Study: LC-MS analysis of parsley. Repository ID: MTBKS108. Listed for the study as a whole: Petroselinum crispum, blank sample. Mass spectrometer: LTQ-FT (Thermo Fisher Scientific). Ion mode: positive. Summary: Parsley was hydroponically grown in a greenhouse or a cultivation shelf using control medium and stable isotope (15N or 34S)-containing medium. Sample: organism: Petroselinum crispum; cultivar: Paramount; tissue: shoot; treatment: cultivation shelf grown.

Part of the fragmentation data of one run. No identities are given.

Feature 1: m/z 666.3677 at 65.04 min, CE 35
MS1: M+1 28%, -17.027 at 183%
BEGIN PEAKS
648.2573: 100
469.2127: 53
647.4675: 34
630.8694: 22
549.5099: 21
619.7012: 19
324.9862: 18
568.2891: 17
312.1707: 17
600.0320: 16
477.5055: 16
221.0687: 16
579.2884: 16
483.0721: 15
372.0720: 15
597.2645: 14
519.4151: 13
648.9605: 13
354.0435: 13
611.4439: 13
584.7445: 13
612.4033: 12
271.2919: 12
504.3675: 12
623.4479: 12
651.1902: 11
455.4993: 11
598.5974: 11
440.3306: 11
644.4263: 10
605.0773: 10
486.8257: 10
573.5362: 10
307.3255: 10
490.4830: 9
501.3869: 9
END PEAKS

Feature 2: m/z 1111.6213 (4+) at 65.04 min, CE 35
BEGIN PEAKS
1518.5753: 100
1012.7533: 33
704.9575: 28
1408.8959: 25
1363.8202: 18
1295.8662: 17
859.1729: 12
1050.3646: 12
746.0160: 11
648.4363: 8
841.7040: 8
526.6985: 7
1486.5070: 7
1035.2865: 6
999.6990: 6
1094.0826: 6
649.5089: 6
737.3942: 5
998.5458: 4
1033.6881: 4
1068.1511: 4
863.5040: 4
834.7290: 4
1187.7307: 4
1575.1238: 3
767.2627: 3
1021.1311: 3
640.4478: 3
END PEAKS

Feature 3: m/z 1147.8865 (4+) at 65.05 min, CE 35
BEGIN PEAKS
1334.4166: 100
1419.4376: 33
1469.0448: 25
961.4742: 23
770.4793: 17
876.4229: 14
827.1300: 14
1581.9679: 12
1525.6976: 12
783.5019: 11
1373.4960: 11
926.1198: 11
1335.2446: 11
1057.1824: 10
713.8905: 9
640.0806: 8
905.0884: 8
1370.2013: 8
819.9026: 8
1322.2294: 8
1102.1322: 5
791.6351: 5
863.4735: 5
1609.1545: 5
748.0674: 5
1119.4675: 5
911.9286: 5
1295.9519: 4
890.6713: 4
871.6548: 4
563.9642: 4
1121.6344: 4
735.0799: 3
757.7003: 3
811.4694: 3
938.1249: 3
END PEAKS

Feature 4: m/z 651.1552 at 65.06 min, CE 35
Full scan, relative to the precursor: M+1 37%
BEGIN PEAKS
271.1344: 100
519.2302: 64
433.2202: 6
565.2995: 5
632.2631: 4
END PEAKS

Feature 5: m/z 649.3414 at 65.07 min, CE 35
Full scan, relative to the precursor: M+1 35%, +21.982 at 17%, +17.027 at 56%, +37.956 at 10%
BEGIN PEAKS
631.4572: 100
630.3935: 57
640.0615: 51
589.1070: 27
605.1891: 27
433.7041: 26
553.5916: 23
582.7337: 22
215.0443: 17
557.4193: 17
540.7646: 16
604.4134: 15
623.7366: 15
311.2612: 15
509.7728: 14
264.7621: 14
344.4208: 14
440.3456: 14
583.5019: 14
574.6082: 13
556.6021: 12
578.5877: 11
613.4332: 11
567.2661: 10
572.3527: 10
493.5718: 10
599.3464: 10
401.4600: 10
447.4741: 10
271.2281: 9
448.6657: 9
434.7073: 9
382.6836: 9
477.5563: 9
468.2732: 9
588.3615: 9
END PEAKS

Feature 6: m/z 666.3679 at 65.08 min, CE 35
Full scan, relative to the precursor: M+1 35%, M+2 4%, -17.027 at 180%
BEGIN PEAKS
648.4429: 100
574.3587: 69
631.3939: 45
575.7816: 44
469.3367: 38
647.6651: 37
638.1263: 35
643.8378: 29
325.1686: 28
630.3727: 27
440.3209: 22
565.0836: 19
633.4255: 18
602.6912: 18
620.0579: 18
486.7230: 17
434.3496: 17
535.4842: 16
606.6605: 14
372.9430: 14
573.3453: 13
597.2841: 13
349.1765: 13
493.6620: 12
501.1567: 12
491.4208: 11
562.8575: 11
608.5267: 10
618.5058: 10
522.6381: 10
586.0114: 9
636.5751: 9
343.3972: 9
523.5521: 8
625.2274: 8
505.6946: 8
END PEAKS

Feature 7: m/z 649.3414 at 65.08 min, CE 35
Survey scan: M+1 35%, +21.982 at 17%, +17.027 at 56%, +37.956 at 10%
BEGIN PEAKS
632.3899: 100
631.4919: 50
618.0526: 28
605.5123: 17
602.2234: 17
629.0991: 17
540.5964: 15
614.2545: 14
641.6031: 13
509.3997: 12
287.3586: 11
561.8749: 11
455.3056: 11
616.4184: 11
271.1594: 10
407.3367: 10
497.2554: 9
595.4765: 9
408.7233: 9
504.7875: 8
570.6057: 8
613.2510: 8
588.0538: 8
423.2722: 8
573.6052: 7
519.1636: 7
372.1162: 7
462.5190: 7
337.4006: 7
275.2045: 7
604.1841: 7
633.3652: 6
635.1937: 6
264.3112: 6
529.5992: 6
436.2838: 6
END PEAKS

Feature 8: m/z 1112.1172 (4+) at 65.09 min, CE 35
BEGIN PEAKS
1518.4968: 100
696.0525: 26
648.4492: 15
1408.7748: 14
1364.1238: 13
1012.7496: 12
1575.0350: 8
591.7552: 7
1295.9385: 7
1093.6533: 7
1050.5500: 6
704.9600: 6
1413.2159: 5
560.1306: 5
1182.8538: 5
639.5276: 5
1943.3494: 4
1067.8469: 4
1164.9069: 4
582.8163: 4
710.5901: 4
678.4357: 3
755.2233: 3
959.4772: 3
1094.3807: 3
1035.8169: 3
END PEAKS

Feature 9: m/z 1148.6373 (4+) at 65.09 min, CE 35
BEGIN PEAKS
1334.3395: 100
1334.9708: 82
1370.1804: 60
1419.4053: 53
961.5630: 51
1469.2792: 49
926.0856: 47
876.4932: 30
827.0948: 25
770.5860: 23
962.2550: 21
1420.0782: 19
1525.5072: 18
912.3938: 14
1301.4106: 12
820.2109: 11
686.6774: 10
877.3093: 10
1609.7426: 9
926.7574: 9
818.1052: 8
762.1115: 7
905.2015: 6
705.5981: 6
714.2572: 6
867.9348: 5
1526.3734: 5
927.5153: 5
994.5225: 5
657.3862: 5
952.8022: 4
1673.9222: 4
862.4261: 4
848.3082: 4
1420.7142: 4
811.2150: 4
END PEAKS

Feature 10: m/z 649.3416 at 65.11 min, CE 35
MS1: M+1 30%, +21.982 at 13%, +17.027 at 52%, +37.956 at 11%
BEGIN PEAKS
631.4418: 100
626.4413: 35
630.8051: 28
475.5507: 26
504.9645: 19
613.4714: 18
568.3204: 16
627.1777: 14
483.5653: 14
605.3493: 13
635.7002: 13
559.7075: 13
408.2316: 12
347.2789: 12
221.1969: 11
271.0410: 11
369.1815: 11
345.3592: 11
617.1917: 10
241.0489: 10
533.5577: 9
367.3824: 9
591.9694: 9
616.2937: 9
517.3894: 8
496.6042: 8
275.2876: 8
467.3460: 8
593.4093: 8
441.5308: 8
618.6182: 8
584.4844: 7
603.3192: 7
489.2253: 7
492.8242: 7
633.8787: 7
END PEAKS

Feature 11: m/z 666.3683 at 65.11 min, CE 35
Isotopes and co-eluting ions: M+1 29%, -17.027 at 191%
BEGIN PEAKS
648.2803: 100
469.3641: 46
435.4905: 34
573.2520: 33
373.2548: 32
307.3198: 30
631.2578: 29
585.2301: 25
548.8039: 23
455.2786: 20
647.3973: 19
498.3579: 18
604.3557: 18
325.3553: 18
649.3251: 17
529.0920: 17
590.2433: 17
588.5013: 16
560.6320: 16
408.4855: 16
448.3082: 15
561.3353: 14
594.6214: 14
612.0995: 13
638.2269: 13
215.0763: 13
457.3043: 13
281.1658: 13
486.2814: 12
526.5731: 12
609.0150: 12
372.1987: 11
447.1235: 10
624.9677: 9
336.9517: 9
293.1565: 9
END PEAKS

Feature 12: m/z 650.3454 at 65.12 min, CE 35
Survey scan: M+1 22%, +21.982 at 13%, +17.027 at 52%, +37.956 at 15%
BEGIN PEAKS
632.3699: 100
631.3991: 52
271.0212: 33
559.1310: 25
568.3293: 24
487.4297: 23
589.2661: 22
488.2999: 21
550.8049: 19
616.7898: 18
605.6907: 16
408.2415: 14
462.3780: 13
557.8547: 12
613.4867: 12
195.1250: 11
593.5577: 10
505.4699: 10
480.6889: 10
570.6269: 9
546.6021: 9
618.3649: 9
503.3748: 9
485.8101: 9
591.6529: 9
272.3315: 9
606.3262: 9
453.3326: 9
383.2303: 9
611.9855: 9
234.2557: 9
607.7053: 8
603.5684: 8
425.2643: 8
632.9761: 8
440.3398: 8
END PEAKS

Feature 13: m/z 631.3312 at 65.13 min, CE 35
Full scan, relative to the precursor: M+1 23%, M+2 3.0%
BEGIN PEAKS
451.3324: 100
307.3111: 65
415.3325: 63
433.3952: 45
469.3653: 29
349.3066: 28
323.2877: 27
341.3290: 23
233.2710: 23
359.3415: 22
391.4085: 22
215.1830: 22
613.3973: 21
305.2026: 19
377.2823: 18
299.3564: 12
317.3892: 12
397.3089: 10
224.9651: 10
265.1493: 9
231.2779: 9
325.3422: 8
251.1579: 8
403.3677: 8
313.3763: 8
361.2338: 8
239.2901: 8
263.2498: 7
373.3835: 7
269.1606: 7
183.1017: 7
295.3124: 6
389.3771: 6
211.1141: 6
267.2377: 6
287.2346: 6
END PEAKS

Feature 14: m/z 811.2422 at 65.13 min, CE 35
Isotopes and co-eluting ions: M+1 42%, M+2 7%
BEGIN PEAKS
519.1589: 100
271.0963: 91
433.1754: 9
563.2610: 9
725.0673: 4
475.2189: 3
501.1248: 3
793.3310: 3
END PEAKS

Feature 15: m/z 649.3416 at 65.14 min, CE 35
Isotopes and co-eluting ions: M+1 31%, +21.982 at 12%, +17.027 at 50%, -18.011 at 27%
BEGIN PEAKS
631.4625: 100
605.5688: 39
630.5673: 31
311.1460: 23
639.6047: 22
271.2515: 20
604.4933: 18
612.9908: 18
557.7358: 17
614.4489: 16
587.5029: 16
634.5947: 15
602.6508: 15
575.5507: 14
417.2894: 14
505.6737: 14
463.1874: 13
469.3488: 11
336.7299: 11
603.8128: 10
627.5784: 10
443.0679: 9
365.1577: 9
535.0747: 8
447.2977: 8
499.0471: 8
257.1953: 8
235.1270: 8
551.3457: 8
379.2394: 8
345.2675: 8
617.5500: 8
616.7619: 8
247.2721: 7
350.1927: 7
407.2906: 7
END PEAKS

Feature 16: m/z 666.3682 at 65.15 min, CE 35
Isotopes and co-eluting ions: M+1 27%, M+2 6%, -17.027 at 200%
BEGIN PEAKS
469.3735: 100
648.3521: 99
634.1578: 33
658.1252: 24
325.2583: 21
223.1337: 19
472.1454: 18
603.5812: 17
638.4205: 16
636.4874: 16
532.6778: 16
432.1103: 16
649.1488: 16
628.2608: 15
621.7910: 14
513.3314: 14
574.4377: 14
646.7004: 13
360.2218: 12
412.2624: 12
361.0994: 12
573.6124: 11
629.8242: 11
304.3810: 10
547.1945: 10
346.4114: 9
484.2471: 8
527.6187: 8
545.8177: 7
587.5628: 7
458.7271: 7
596.1391: 7
631.4677: 6
592.8020: 6
507.3602: 6
433.7176: 6
END PEAKS

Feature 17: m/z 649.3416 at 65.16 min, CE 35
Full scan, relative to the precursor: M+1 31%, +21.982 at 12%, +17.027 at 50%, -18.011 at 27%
BEGIN PEAKS
632.4838: 100
631.6904: 40
271.1793: 34
618.2402: 19
606.4088: 18
584.8004: 16
613.8369: 14
628.2167: 14
541.0941: 14
557.4704: 13
597.5769: 11
221.1456: 11
548.2836: 10
373.4207: 10
614.7973: 10
578.1248: 9
509.3582: 8
579.7404: 8
531.0090: 8
439.9933: 8
482.2033: 8
327.4015: 7
588.4456: 7
480.7130: 7
455.4518: 7
603.4490: 7
341.1304: 7
637.5054: 6
359.3085: 6
454.2610: 6
433.2192: 6
449.9495: 6
497.8511: 6
219.2469: 5
574.5887: 5
210.2484: 5
END PEAKS

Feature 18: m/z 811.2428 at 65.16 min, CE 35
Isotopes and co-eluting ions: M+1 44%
BEGIN PEAKS
519.1785: 100
271.0757: 87
433.1137: 10
563.3346: 7
725.1965: 4
475.1437: 4
END PEAKS

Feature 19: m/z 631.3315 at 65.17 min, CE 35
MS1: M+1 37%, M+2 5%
BEGIN PEAKS
451.3236: 100
415.2819: 85
307.3210: 66
433.3604: 45
613.2617: 36
469.3380: 28
215.2416: 25
341.3619: 24
233.2016: 22
391.2925: 21
323.3451: 20
349.2935: 20
377.3187: 17
359.3689: 17
305.2044: 14
397.3639: 13
275.3080: 10
317.2006: 10
335.3152: 9
225.2344: 8
231.2357: 8
287.1897: 8
325.3317: 8
213.1772: 8
587.4079: 8
299.2205: 7
403.3685: 7
295.3237: 7
277.2873: 6
211.2492: 6
285.2198: 6
267.2534: 6
223.1419: 6
237.2804: 6
599.6094: 6
227.1412: 6
END PEAKS

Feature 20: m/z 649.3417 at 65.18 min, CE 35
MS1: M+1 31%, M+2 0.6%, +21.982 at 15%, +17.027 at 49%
BEGIN PEAKS
631.5012: 100
630.4609: 92
616.3990: 41
617.2725: 31
592.0883: 30
487.2268: 23
529.3851: 20
613.4402: 20
533.4235: 17
407.2031: 16
508.4982: 14
493.5414: 13
311.9769: 13
365.3023: 12
628.6202: 12
604.3254: 12
564.1562: 12
415.4181: 11
557.6982: 11
641.8406: 11
580.5504: 10
605.6287: 10
461.4040: 9
474.1729: 9
594.0892: 9
491.5384: 8
448.2778: 8
408.0311: 8
606.4547: 8
438.3214: 8
445.3963: 7
334.3410: 7
602.5561: 7
524.2647: 7
640.1969: 7
432.7927: 7
END PEAKS

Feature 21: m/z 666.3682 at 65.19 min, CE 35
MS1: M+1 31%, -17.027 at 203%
BEGIN PEAKS
648.5478: 100
469.3849: 62
649.7909: 58
631.0692: 51
647.5355: 31
629.5497: 29
608.4033: 28
487.0690: 27
325.3551: 24
454.0107: 23
634.4689: 22
215.1777: 20
524.2558: 19
602.0720: 19
488.0165: 19
343.2653: 18
344.2136: 16
657.1107: 16
632.4263: 15
443.4285: 14
239.0651: 14
386.2021: 14
492.2043: 13
435.3139: 11
650.9747: 10
633.3013: 10
529.1732: 10
313.0258: 10
611.4149: 10
645.8000: 9
365.4505: 9
586.6731: 9
570.4654: 9
450.9437: 9
350.2309: 8
259.2257: 8
END PEAKS

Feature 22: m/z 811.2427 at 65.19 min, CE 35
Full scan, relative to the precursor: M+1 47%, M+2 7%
BEGIN PEAKS
519.1414: 100
271.0670: 87
433.2285: 9
725.2313: 6
563.2707: 6
793.0888: 3
475.3242: 3
END PEAKS

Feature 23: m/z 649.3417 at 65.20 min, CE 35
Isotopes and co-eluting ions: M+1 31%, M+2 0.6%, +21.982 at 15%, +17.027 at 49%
BEGIN PEAKS
632.2612: 100
631.3419: 63
516.5624: 24
605.4733: 21
620.1423: 18
271.1131: 16
604.3552: 13
564.2864: 13
627.0145: 13
485.3802: 13
509.2967: 12
441.2533: 11
475.3602: 10
408.4639: 10
244.2705: 10
220.9557: 10
569.7462: 10
373.2911: 9
581.2003: 9
348.3725: 9
632.9758: 9
557.6265: 9
603.6352: 9
593.4561: 9
551.2578: 8
614.0286: 8
503.3528: 8
352.1149: 8
600.6261: 8
481.3891: 8
616.4768: 8
519.2551: 8
585.3227: 8
638.2381: 7
524.5612: 7
496.5068: 7
END PEAKS

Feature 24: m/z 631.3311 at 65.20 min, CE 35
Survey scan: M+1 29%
BEGIN PEAKS
451.3365: 100
307.2830: 83
415.3251: 64
433.3060: 48
215.2056: 33
469.3177: 33
323.3109: 30
341.2214: 28
613.4261: 28
391.2968: 27
359.3903: 25
349.3882: 23
233.2230: 16
299.3290: 15
587.4096: 14
251.2885: 13
275.1073: 13
377.2516: 12
397.4243: 12
361.3223: 11
225.1533: 11
305.2952: 11
329.1134: 10
287.3233: 8
261.1850: 8
295.2607: 8
598.5866: 8
595.2952: 7
235.2045: 7
612.4943: 7
373.3615: 7
245.2136: 7
239.1479: 7
227.1917: 6
335.3772: 6
325.3361: 6
END PEAKS

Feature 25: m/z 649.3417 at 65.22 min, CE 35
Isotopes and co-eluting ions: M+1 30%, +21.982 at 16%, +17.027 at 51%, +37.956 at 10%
BEGIN PEAKS
631.3852: 100
591.8502: 28
604.6070: 21
613.4618: 18
407.1442: 16
516.1348: 16
623.7515: 16
599.3206: 15
634.6706: 15
331.1980: 14
342.3820: 14
575.8440: 14
570.0218: 13
630.2653: 13
617.4084: 12
593.1448: 12
206.9611: 11
455.7618: 11
253.2172: 10
276.1322: 10
639.8310: 10
466.2257: 9
601.3879: 9
506.1411: 9
405.4359: 9
520.1262: 9
487.5054: 9
325.8267: 8
557.4964: 8
600.1470: 8
605.4441: 8
567.5970: 8
478.4221: 7
647.3248: 7
379.2382: 7
355.1550: 7
END PEAKS

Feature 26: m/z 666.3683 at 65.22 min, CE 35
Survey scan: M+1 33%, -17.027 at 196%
BEGIN PEAKS
648.6924: 100
634.4432: 90
649.7525: 57
469.0836: 43
647.8232: 42
630.0110: 40
631.3178: 37
487.0471: 36
568.5465: 25
619.9404: 24
531.8553: 22
604.3673: 20
325.0917: 17
348.2440: 17
455.3519: 16
562.7912: 15
564.1192: 15
490.0544: 14
605.3226: 13
573.5979: 13
641.4045: 12
435.3460: 12
582.9862: 11
625.5345: 11
574.4164: 10
222.2541: 10
461.4109: 9
474.9616: 9
206.9278: 9
588.3067: 9
615.3966: 8
620.7247: 8
261.0274: 8
419.3531: 7
389.4794: 7
408.2565: 7
END PEAKS

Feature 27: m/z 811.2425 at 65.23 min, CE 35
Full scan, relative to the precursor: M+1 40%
BEGIN PEAKS
519.2286: 100
271.1653: 80
433.1746: 9
563.2877: 8
725.1078: 3
END PEAKS

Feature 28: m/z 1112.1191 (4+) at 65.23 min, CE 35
BEGIN PEAKS
1518.5513: 100
704.9560: 35
1012.6923: 24
648.3354: 19
1363.7944: 14
1221.5220: 8
1408.8137: 7
859.6034: 7
914.8148: 6
863.0447: 5
695.9620: 5
1296.0785: 4
1486.2853: 3
481.4525: 3
672.8947: 3
END PEAKS

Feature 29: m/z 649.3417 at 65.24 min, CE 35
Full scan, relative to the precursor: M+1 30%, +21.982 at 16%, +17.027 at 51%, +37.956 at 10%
BEGIN PEAKS
632.3535: 100
631.4014: 60
606.2025: 21
633.2105: 19
641.3602: 16
477.3102: 15
553.6825: 14
270.9827: 13
578.7209: 13
247.1139: 10
286.2280: 10
605.0920: 10
526.6476: 10
600.4496: 9
558.4261: 9
574.5120: 9
539.6070: 9
642.1288: 9
407.2321: 9
518.6579: 9
519.4760: 9
618.3412: 9
468.4109: 8
601.3003: 8
501.4052: 8
439.2308: 8
298.2769: 8
527.5062: 8
273.1210: 7
325.1926: 7
383.4637: 7
487.9976: 7
638.3872: 6
463.1920: 6
249.0970: 6
408.2964: 6
END PEAKS

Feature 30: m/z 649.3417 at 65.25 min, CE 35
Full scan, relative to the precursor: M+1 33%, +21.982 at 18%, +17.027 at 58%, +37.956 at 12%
BEGIN PEAKS
631.4266: 100
617.2936: 59
613.3488: 53
595.1392: 48
593.2128: 48
630.5984: 46
442.5339: 36
639.8653: 31
350.9756: 27
574.3408: 27
632.6695: 24
401.1366: 22
596.5637: 21
572.3024: 20
252.9519: 20
617.9551: 20
565.4168: 19
557.8298: 19
288.2906: 19
543.7301: 19
368.3854: 19
275.1755: 18
486.5247: 17
239.2181: 17
373.1265: 17
496.5750: 16
603.3148: 16
358.0294: 16
533.9141: 16
582.0318: 16
616.3394: 15
576.0272: 15
573.6096: 15
547.5493: 14
600.4417: 14
377.2233: 14
END PEAKS

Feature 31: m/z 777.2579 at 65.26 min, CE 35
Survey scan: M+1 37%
BEGIN PEAKS
271.1316: 100
519.1421: 74
691.1775: 6
433.1938: 5
529.2874: 5
475.2106: 3
END PEAKS

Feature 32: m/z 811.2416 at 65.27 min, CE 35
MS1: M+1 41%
BEGIN PEAKS
519.1600: 100
271.1258: 86
433.1689: 10
563.2943: 9
725.0895: 4
475.1827: 4
END PEAKS

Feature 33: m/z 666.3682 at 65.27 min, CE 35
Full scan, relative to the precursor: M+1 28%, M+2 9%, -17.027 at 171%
BEGIN PEAKS
634.2737: 100
648.4367: 51
649.4345: 26
650.1045: 25
647.7675: 21
469.3649: 20
325.3162: 19
536.4085: 15
523.0314: 15
630.9243: 11
583.8730: 11
631.6460: 9
643.8460: 9
638.4791: 9
634.8936: 8
574.4888: 8
575.2933: 7
578.4824: 7
435.4163: 7
522.3725: 7
621.9738: 7
603.3463: 6
623.7725: 6
593.9581: 6
513.3568: 6
637.4649: 6
388.2819: 6
641.4761: 5
545.7388: 5
455.3754: 5
395.3109: 5
339.3314: 4
470.0043: 4
586.4338: 4
550.9984: 4
406.4974: 4
END PEAKS

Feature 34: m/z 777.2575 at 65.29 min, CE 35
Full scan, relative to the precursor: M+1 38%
BEGIN PEAKS
271.0760: 100
519.1541: 75
691.3530: 8
433.1803: 7
529.2512: 4
475.2819: 4
END PEAKS

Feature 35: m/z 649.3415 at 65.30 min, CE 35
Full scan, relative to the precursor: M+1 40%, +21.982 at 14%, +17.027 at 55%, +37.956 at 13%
BEGIN PEAKS
631.3979: 100
617.2963: 56
612.8333: 50
630.4411: 28
605.6495: 21
386.4344: 20
603.0102: 17
569.1430: 17
477.0652: 15
559.9532: 13
299.2656: 13
604.5089: 13
593.0697: 12
528.4591: 12
613.7192: 12
632.3679: 12
338.1318: 12
500.5465: 10
449.2223: 10
455.0079: 10
640.3743: 10
527.5672: 10
555.7127: 10
295.0817: 10
507.2703: 9
384.3663: 9
639.4420: 9
561.4620: 8
285.2490: 8
192.9883: 8
502.9757: 8
271.2861: 7
535.0983: 7
590.4560: 7
259.0314: 7
484.1954: 7
END PEAKS

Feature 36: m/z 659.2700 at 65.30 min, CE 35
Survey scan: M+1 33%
BEGIN PEAKS
627.2563: 100
583.3477: 14
641.2682: 4
599.5153: 3
END PEAKS

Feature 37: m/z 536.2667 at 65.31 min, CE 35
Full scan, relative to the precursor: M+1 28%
BEGIN PEAKS
372.2787: 100
354.2548: 9
518.2988: 4
390.3682: 4
END PEAKS

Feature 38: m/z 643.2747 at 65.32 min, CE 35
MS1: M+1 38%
BEGIN PEAKS
611.2846: 100
END PEAKS

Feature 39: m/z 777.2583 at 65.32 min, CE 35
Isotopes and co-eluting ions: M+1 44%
BEGIN PEAKS
271.0596: 100
519.1794: 72
691.1374: 6
433.1870: 6
529.2986: 5
475.2829: 4
END PEAKS

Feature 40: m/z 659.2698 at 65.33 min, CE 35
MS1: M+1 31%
BEGIN PEAKS
627.2515: 100
583.3585: 14
599.4089: 4
641.4207: 4
303.1432: 4
END PEAKS
